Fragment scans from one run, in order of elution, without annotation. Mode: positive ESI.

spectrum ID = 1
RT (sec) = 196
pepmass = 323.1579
m/z (Th)            Relative intensity
164.0704            100
136.0757            50
124.0747            15
204.1399            12
182.0811            11
165.0738            9
222.1490            6
121.0995            5
126.0915            5
265.1039            4
288.1924            4
286.1572            4

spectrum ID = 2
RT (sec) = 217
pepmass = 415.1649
m/z (Th)            Relative intensity
245.0684            100
227.0592            90
263.0797            83
209.0487            15
246.0703            12
264.0815            10
189.0439            8
380.2410            7
228.0614            7
413.2623            7
226.1311            5
281.0956            5
244.1130            5
81.0713             5
412.2506            5
318.2012            5
321.1837            5
387.0756            5
321.0963            5
398.2622            4
213.1362            4
413.2132            4
191.0372            4
309.1039            4

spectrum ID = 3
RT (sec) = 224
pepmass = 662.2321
m/z (Th)            Relative intensity
295.0967            100
267.1021            22
296.1005            19
313.1075            10
268.1054            4

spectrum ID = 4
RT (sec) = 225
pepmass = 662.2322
m/z (Th)            Relative intensity
295.0966            100
267.1015            21
296.1001            20
313.1072            12
268.1046            4

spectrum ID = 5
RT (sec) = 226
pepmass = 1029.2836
m/z (Th)            Relative intensity
387.0768            100
699.1738            65
700.1752            29
369.0658            27
388.0817            15
701.1895            8
370.0733            5
375.0842            4

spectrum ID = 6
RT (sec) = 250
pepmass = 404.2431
m/z (Th)            Relative intensity
404.2438            100
286.1808            37
304.1920            31
288.1952            11
287.1794            5
101.0585            5
305.1913            5
137.0985            4
233.1380            4
162.0911            4
360.1766            4
361.2488            3
402.1747            3
119.0849            3
149.1004            3
402.2410            3
165.0521            3
147.0441            3
246.1110            3
262.1819            3
227.0988            3
165.0910            3

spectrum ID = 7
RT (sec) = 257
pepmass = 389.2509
m/z (Th)            Relative intensity
389.2498            100
133.1011            13
290.2109            11
288.1958            8
105.0679            7
91.0528             7
145.0989            7
121.0995            7
145.0679            6
354.1859            6
387.2093            6
272.2034            6
242.0838            6
177.0848            5

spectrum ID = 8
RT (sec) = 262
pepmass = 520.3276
m/z (Th)            Relative intensity
520.3273            100
420.2748            4
402.2644            4
384.2560            4
101.0591            2
421.2780            2
348.2195            2
518.3088            1
403.2726            1
262.1439            1
385.2567            1
366.2433            1
232.1371            1
234.1135            1
206.1169            1
477.1232            1
193.1067            1
347.2067            1

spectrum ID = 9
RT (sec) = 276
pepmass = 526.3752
m/z (Th)            Relative intensity
526.3773            100
331.0819            74
332.0872            18
114.0886            9
524.3542            9
199.1786            8
84.0816             7
524.4098            7
467.3824            6
216.2074            5
508.3576            3
107.0487            3
177.1271            3
523.2392            3
149.1013            3

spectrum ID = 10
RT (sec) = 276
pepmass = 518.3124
m/z (Th)            Relative intensity
518.3106            100
418.2575            10
400.2465            8
516.3442            7
181.0853            7
144.0809            6
128.0718            5
271.1182            5
136.0741            4
382.2358            4
498.2969            4
137.0593            4
173.1320            4
84.0806             4
177.0540            4
281.0870            4
253.1376            4
475.3279            4
138.0667            4
221.0950            4
498.1979            4
377.2056            4
420.2790            4

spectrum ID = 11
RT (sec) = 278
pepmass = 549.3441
m/z (Th)            Relative intensity
300.1835            100
299.1760            50
549.3441            33
425.2651            23
301.1855            20
424.2615            15
426.2715            5

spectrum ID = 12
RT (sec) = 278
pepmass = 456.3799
m/z (Th)            Relative intensity
298.2378            100
439.3549            81
456.3799            80
142.1232            28
440.3560            22
299.2399            18
438.3721            10
216.2073            7
280.2300            7
369.3123            5
171.1508            5
199.1780            4

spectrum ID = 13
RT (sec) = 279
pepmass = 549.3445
m/z (Th)            Relative intensity
300.1836            100
299.1773            47
549.3445            30
301.1870            19
425.2651            16
424.2603            11
426.2691            6

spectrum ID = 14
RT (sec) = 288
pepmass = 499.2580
m/z (Th)            Relative intensity
305.1279            100
287.1177            73
269.1065            44
306.1308            17
499.2577            12
251.0952            11
288.1206            10
386.2696            8
323.1396            8
270.1099            6
404.2814            6

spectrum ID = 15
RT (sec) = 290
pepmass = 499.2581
m/z (Th)            Relative intensity
305.1273            100
287.1159            54
269.1073            42
386.2679            20
499.2580            18
404.2775            15
306.1302            12
251.0944            12
288.1213            11
368.2591            8
267.1183            6
123.0435            5
125.0960            5
497.3611            4
181.0865            4
209.0789            4
270.1087            4
257.1007            4

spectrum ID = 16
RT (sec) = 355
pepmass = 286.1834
m/z (Th)            Relative intensity
224.1478            100
125.0301            19
225.1502            12
92.0581             5

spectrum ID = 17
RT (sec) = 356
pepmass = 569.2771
m/z (Th)            Relative intensity
569.2752            100
567.2601            11
137.0561            3
555.2534            3
388.1953            3
267.1134            3
523.2373            3
256.1356            3
251.0903            3
153.0900            2
507.2339            2
525.2533            2
269.1059            2
239.0682            2
209.0833            2
279.1819            2

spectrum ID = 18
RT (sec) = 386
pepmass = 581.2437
m/z (Th)            Relative intensity
581.2391            100
508.2075            17
323.1490            7
509.2151            7
553.2560            6
149.0925            6
221.1141            5
416.1956            5
566.2168            5
311.1551            5
563.2308            4
434.2145            4
97.0651             4
540.2672            4
579.2365            4

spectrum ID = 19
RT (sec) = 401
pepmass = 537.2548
m/z (Th)            Relative intensity
537.2509            100
193.0843            10
535.3303            9
181.0797            8
478.2389            7
237.1121            7
159.1192            6
293.1339            6
511.2559            6

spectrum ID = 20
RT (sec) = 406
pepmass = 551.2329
m/z (Th)            Relative intensity
551.2305            100
523.2356            5
492.2133            4
521.2508            4
493.2241            3
479.2415            3
257.1322            3
211.0968            3
524.2408            3
508.2193            2
479.2882            2
492.2581            2
463.1796            2
549.3449            2
237.1090            2
507.2381            2
505.2267            2
333.1736            2
524.2835            2
193.0815            2
491.2150            2
480.1862            2
253.1037            2
272.1730            1
377.2294            1
520.2556            1
243.1352            1
124.1177            1

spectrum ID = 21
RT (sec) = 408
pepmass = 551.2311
m/z (Th)            Relative intensity
551.2318            100
521.2559            7
479.2426            5
507.2443            5
492.2161            5
549.3409            4
523.2714            4
480.2466            3
524.2689            3
493.2698            3
493.2171            3
522.2592            3
535.2694            3
478.1992            3
123.0412            2
549.2955            2
249.1160            2
533.2607            2
508.2474            2
137.0958            2
447.2258            2
197.0793            2
211.0919            2
509.2268            2
257.1199            2
525.2414            2
519.2477            2
293.1388            2

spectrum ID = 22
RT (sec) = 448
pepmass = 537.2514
m/z (Th)            Relative intensity
537.2498            100
464.2209            17
340.3210            10
465.2263            10
509.2518            5
440.2199            4
283.2652            4
519.2426            3
535.2418            3
409.2298            3
478.2368            3
237.1077            3
522.2286            3
123.0418            3
481.2802            2
408.2269            2
435.1756            2
463.2410            2
510.2645            2
123.1188            2
277.1432            2
109.0994            2
466.2339            2
535.3417            2
351.1819            2
477.2313            2
508.2117            2
125.1340            1

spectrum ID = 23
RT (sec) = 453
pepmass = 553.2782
m/z (Th)            Relative intensity
553.2802            100
551.2642            95
463.2453            11
525.2776            9
523.2652            9
309.1320            6
495.2755            6
323.1510            6
551.3627            6
521.2501            5
123.0425            5
209.0780            5
271.1550            5
492.2526            4
551.4155            4
137.0563            4
508.2505            4
522.2830            4
235.1313            4
210.0878            4
475.2463            4
305.1343            4
550.6330            4

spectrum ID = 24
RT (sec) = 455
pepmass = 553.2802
m/z (Th)            Relative intensity
553.2823            100
551.2651            90
123.0411            9
523.2723            8
535.2632            7
195.0981            6
311.1498            6
551.3727            5
524.2733            5
209.0757            4
265.1090            4
463.2427            4
509.2568            4
181.0839            4

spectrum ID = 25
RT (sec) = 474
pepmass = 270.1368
m/z (Th)            Relative intensity
240.1268            100
196.0999            52
203.1078            46
195.0910            34
231.1200            29
230.0941            25
218.1304            24
210.1132            24
218.0936            21
216.0981            20
225.1006            18
211.1212            17
189.0908            14
217.1040            14
226.1104            13
202.0947            12
188.0851            12
204.1181            12
209.0891            11
180.0760            9
238.1107            8
261.1305            8
182.0861            8
215.1090            8
224.1127            8
252.1267            7
223.1029            7
197.1092            7

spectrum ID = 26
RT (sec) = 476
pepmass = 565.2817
m/z (Th)            Relative intensity
565.2844            100
524.2499            9
181.0860            6
533.2475            5
223.0965            5
539.2744            5
563.2778            5
563.3951            5
251.1344            4
422.2589            4
506.2836            4
466.2336            4
510.2294            4
477.2570            4
339.1391            4
493.3056            4
165.1305            3

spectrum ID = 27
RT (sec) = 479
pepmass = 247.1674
m/z (Th)            Relative intensity
124.0871            100
148.0875            16
107.0587            15
204.1159            12
196.0965            11
218.1306            10
149.0912            8
123.0799            6
197.1054            6
165.1115            5

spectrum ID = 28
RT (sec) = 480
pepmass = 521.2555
m/z (Th)            Relative intensity
521.2559            100
519.2609            19
462.2449            4
493.2633            4
449.2703            3
494.2573            2
463.2426            2
448.2269            1
492.2247            1
450.2693            1

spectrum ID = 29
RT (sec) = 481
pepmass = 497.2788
m/z (Th)            Relative intensity
497.2818            100
441.2185            30
495.2736            14
123.0404            8
442.2225            6
109.1008            5
251.1258            5
237.1124            4
495.2177            4
181.0811            3
385.1609            3
97.0675             3
295.1536            3
179.0698            3
197.1180            3
223.0963            3

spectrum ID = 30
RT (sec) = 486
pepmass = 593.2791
m/z (Th)            Relative intensity
593.2752            100
534.2618            7
533.2501            7
279.1294            6
195.1018            6
323.1456            5
591.4158            4
125.0623            4
181.0882            4
535.2735            4
309.1352            3

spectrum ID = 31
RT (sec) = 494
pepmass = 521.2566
m/z (Th)            Relative intensity
521.2567            100
519.2579            14
295.1523            7
449.2754            7
493.2657            7
293.1348            6
463.2495            6
123.0809            5
519.4008            5
193.0805            5
279.1590            5
165.0517            5
133.0996            5
450.2756            4
335.1878            4
249.1103            4

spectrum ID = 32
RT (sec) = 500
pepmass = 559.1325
m/z (Th)            Relative intensity
559.1301            100
123.0417            20
301.2133            12
557.2484            12
311.1414            10
137.0597            8
237.1080            8
557.4161            7
357.0696            7
557.2932            7
223.0994            7
195.0948            7
255.1222            6
211.0964            6
300.0607            6
235.1291            6
251.1281            5
252.1252            5
293.1793            5
513.2717            4
395.2022            4
239.1252            4

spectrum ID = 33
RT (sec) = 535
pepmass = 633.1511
m/z (Th)            Relative intensity
633.1511            100
181.0847            10
197.0803            8
329.1551            7
211.0929            7
155.0690            6
137.0582            6
253.1436            6
341.1553            6
271.1183            5
163.0753            5
195.1003            5
355.0725            5
295.1552            5
329.2476            5
631.3287            5
223.0966            4
179.0664            4
631.4497            4
237.1049            4
343.1740            4
251.1276            4
123.0810            4
180.0726            4
301.0601            4
369.1509            4
630.4812            4
123.0396            3

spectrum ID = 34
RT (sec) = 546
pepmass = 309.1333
m/z (Th)            Relative intensity
307.1516            100
135.1165            78
179.0674            78
102.0898            74
237.1065            62
193.0834            54
137.0966            50
111.0795            48
88.0772             47
251.1275            43
98.1068             38
83.0867             37
251.0892            35
253.1421            35
268.3022            35

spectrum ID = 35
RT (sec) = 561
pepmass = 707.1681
m/z (Th)            Relative intensity
707.1671            100
329.1596            9
193.0827            6
195.0959            5
197.0847            5
367.1785            5
109.0989            5
356.0719            5
184.8862            4
225.0637            4
211.0920            4
191.0684            4
235.1292            4
223.0675            4
223.0916            4
357.0616            3
237.1082            3
181.0825            3
208.8888            3
121.0583            3
123.0418            3
705.3716            3
207.0275            3
355.0692            3
399.1908            3

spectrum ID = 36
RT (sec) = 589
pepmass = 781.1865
m/z (Th)            Relative intensity
781.1868            100
357.0683            7
237.1101            6
355.0685            6
356.0754            5
181.0820            5
137.0581            5
323.1464            4
209.0782            4
251.1258            4
197.0775            4
283.1132            3
299.0617            3
223.0627            3
409.2261            3
123.0411            3
279.1529            3
359.0304            3
179.0676            2
223.0937            2
224.0649            2
279.1187            2
385.1749            2
267.1222            2
295.1175            2
341.1659            2
369.1783            2
343.1707            2

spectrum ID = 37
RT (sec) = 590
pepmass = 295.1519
m/z (Th)            Relative intensity
237.1109            100
179.0665            79
195.0984            33
123.0423            32
235.0923            28
180.0723            21
238.1141            14
293.1365            13
235.1264            10
181.0836            9
293.1714            8
207.0971            8
139.0724            6
263.1245            6
205.0863            6
179.0988            6
137.0558            5

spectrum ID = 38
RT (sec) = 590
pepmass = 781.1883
m/z (Th)            Relative intensity
781.1891            100
356.0685            4
357.0722            4
299.0612            3
311.1455            3
359.0250            3
237.1110            3
367.1691            3
211.0952            3
137.0574            3
351.1779            3
360.0300            3
355.0687            3
361.0280            3
281.0559            3
279.1179            3
295.1480            3
181.0837            2
193.0800            2
253.1016            2
255.1161            2
373.1024            2
345.1522            2
351.1429            2
179.0666            2
197.0751            2
363.1927            2
73.0463             2

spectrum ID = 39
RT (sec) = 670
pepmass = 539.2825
m/z (Th)            Relative intensity
282.2802            100
237.1093            42
123.0417            32
181.0844            27
295.1507            25
537.2614            21
195.1009            19
193.0827            19
251.1233            18
283.2809            18
539.2787            18
209.0773            17
253.1082            15
299.3097            14
137.0567            14
179.0678            14
235.1307            13
223.0914            13
279.1204            13
293.1726            12
281.2962            12
351.1800            12
221.1152            11
251.0886            11
307.1494            11
197.0785            11
293.1391            10
211.0972            10

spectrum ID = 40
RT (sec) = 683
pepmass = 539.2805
m/z (Th)            Relative intensity
282.2797            100
283.2832            34
237.1094            24
281.2943            20
299.3055            20
295.1510            15
195.0983            14
181.0820            14
123.0414            13
197.0788            10
235.1319            10
137.0588            9
293.1342            9
179.0676            9
537.2614            8
251.1265            8
351.1799            6
353.1907            6
300.3076            6
193.0836            6
209.0783            6
365.1911            5
179.1066            5
409.2217            5
223.0991            5
323.1482            5
90.9760             5
253.1394            5

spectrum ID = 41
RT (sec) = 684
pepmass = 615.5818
m/z (Th)            Relative intensity
615.5780            100
123.0414            16
237.1100            12
181.0820            9
193.0817            8
195.0982            7
295.1507            7
613.3199            6
251.1244            6
137.0573            6
197.0784            5
179.0680            5
253.1054            5
329.1601            5
267.1188            4
158.9620            4
325.1627            4
209.0793            4
255.1211            4
237.1420            3
226.9516            3
309.1694            3
323.1462            3
353.1526            3
559.5187            3
367.1772            3
235.1365            3
341.1566            3

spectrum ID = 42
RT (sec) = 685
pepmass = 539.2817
m/z (Th)            Relative intensity
282.2792            100
237.1068            33
299.3065            22
123.0416            21
281.2947            20
181.0841            19
295.1514            17
283.2822            17
537.2966            13
537.2619            12
235.1278            12
539.2752            12
193.0847            11
209.0772            11
195.0997            11
283.1149            10
255.1178            10
251.1248            10
265.1029            9
309.1667            9
353.1907            9
197.0759            9
223.0962            9
179.0715            9
293.1373            8
221.1133            8
279.1605            7
251.0899            7

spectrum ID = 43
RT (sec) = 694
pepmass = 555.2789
m/z (Th)            Relative intensity
123.0414            100
237.1095            98
181.0842            82
552.6371            62
195.1000            61
137.0568            59
295.1538            57
197.0781            49
251.1240            47
193.0845            45
209.0789            38
293.1366            37
235.1308            37
553.2903            36
267.1164            36
555.2771            33
179.0684            32
311.1441            28
158.9655            27
279.1182            26
226.9506            26
221.1145            24
121.0627            24
349.1599            24
307.1513            23
365.1920            23
295.1155            23
223.0949            22

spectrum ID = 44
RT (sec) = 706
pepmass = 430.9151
m/z (Th)            Relative intensity
158.9629            100
90.9761             49
226.9489            25
295.1167            17
123.0436            14
429.3183            12
209.0774            10
375.2130            9
156.9885            8
181.0827            8
317.0985            7
197.0782            7
429.2288            7
137.0554            6
207.1015            6
183.0623            6
239.1251            6
147.0049            5
237.1099            5
277.1422            5
297.0887            5
345.1919            5
193.0770            5
253.1408            5
205.0816            5
227.0209            5
275.1256            5
255.1204            5

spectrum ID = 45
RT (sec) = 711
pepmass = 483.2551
m/z (Th)            Relative intensity
237.1096            100
123.0417            65
181.0826            56
483.2548            53
481.2740            42
295.1508            42
195.0999            41
179.0683            38
223.0942            37
209.0785            35
193.0823            35
251.1254            32
137.0572            29
481.2451            25
121.0594            25
253.1052            23
283.1154            22
353.1923            20
235.1294            19
265.1053            18
293.1326            18
177.0863            16
351.1807            15
279.1566            15
221.1132            15
238.1118            15
423.1978            14
191.0688            14

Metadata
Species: Ceratotherium simum simum
Instrument: maXis
Preparation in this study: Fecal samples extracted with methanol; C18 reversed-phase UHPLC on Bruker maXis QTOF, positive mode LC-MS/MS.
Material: feces
Extract: methanol
Method: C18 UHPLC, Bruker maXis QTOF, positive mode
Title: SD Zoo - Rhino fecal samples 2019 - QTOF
